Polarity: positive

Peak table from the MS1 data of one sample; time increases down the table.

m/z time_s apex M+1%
420.327 1040 8.1e0 -
648.647 1040 4.2e1 -
692.670 1040 3.5e1 -
702.674 1040 2.5e1 -
573.492 1040 2.1e1 -
670.611 1040 2.1e1 -
518.454 1040 2.0e1 -
149.930 1040 1.5e1 -
557.456 1040 1.5e1 -
492.438 1040 1.0e1 -
574.516 1041 2.7e1 -
157.084 1041 9.6e0 -
304.991 1041 9.1e0 -
674.655 1041 2.9e1 -
575.528 1041 2.8e1 -
602.560 1041 2.8e1 -
563.529 1041 2.4e1 -
215.128 1041 2.2e1 -
689.562 1041 9.7e0 -
630.581 1042 3.5e1 -
668.624 1042 2.3e1 -
586.530 1042 1.6e1 -
356.286 1042 1.0e1 -
467.435 1042 9.1e0 -
581.580 1042 3.3e1 -
508.491 1042 1.8e1 -
265.967 1043 3.3e1 -
217.109 1043 3.0e1 -
549.510 1043 2.7e1 -
102.094 1043 2.2e1 -
136.019 1043 1.2e1 -
560.520 1043 2.5e1 -
526.421 1043 2.0e1 -
570.606 1043 2.0e1 -
525.512 1043 1.9e1 -
638.642 1044 3.8e1 -
649.630 1044 3.4e1 -
600.551 1044 2.2e1 -
659.591 1044 1.7e1 -
507.469 1044 1.5e1 -
552.535 1044 3.3e1 -
658.618 1044 3.3e1 -
666.671 1044 3.2e1 -
522.507 1044 2.7e1 -
533.471 1044 2.1e1 -
712.637 1044 1.5e1 -
566.565 1045 4.2e1 -
588.543 1045 3.8e1 -
226.959 1045 3.7e1 -
182.190 1045 3.7e1 -
548.516 1045 2.6e1 -
571.481 1045 2.3e1 -
533.482 1045 1.8e1 -
652.573 1045 1.7e1 -
722.727 1045 1.4e1 -
678.673 1045 3.1e1 -
647.628 1045 2.8e1 -
670.605 1045 2.6e1 -
510.494 1045 2.5e1 -
654.579 1045 1.8e1 -
393.294 1045 1.4e1 -
540.440 1045 1.1e1 -
616.574 1046 3.4e1 -
728.670 1046 2.2e1 -
523.498 1046 2.0e1 -
585.518 1046 1.8e1 -
729.654 1046 1.5e1 -
444.331 1046 7.1e0 -
602.551 1046 3.3e1 -
540.548 1046 3.1e1 -
595.583 1046 2.9e1 -
158.965 1046 2.7e1 -
706.692 1046 2.3e1 -
149.933 1046 1.3e1 -
593.570 1047 3.5e1 -
660.631 1047 3.2e1 -
572.509 1047 2.0e1 -
547.480 1047 1.8e1 -
612.639 1047 1.8e1 -
544.478 1047 1.8e1 -
331.210 1047 1.7e1 -
708.748 1047 1.2e1 -
147.940 1047 1.2e1 -
768.741 1047 9.1e0 -
524.516 1048 3.6e1 -
565.543 1048 3.3e1 -
522.497 1048 2.6e1 -
520.490 1048 2.2e1 -
691.685 1048 2.2e1 -
512.512 1048 2.0e1 -
557.457 1048 1.5e1 -
111.018 1048 1.0e1 -
401.934 1048 9.1e0 -
590.551 1048 4.2e1 -
607.588 1048 3.9e1 -
730.693 1048 2.4e1 -
551.518 1048 2.3e1 -
102.088 1048 2.3e1 -
696.659 1048 1.8e1 -
511.513 1048 1.0e1 -
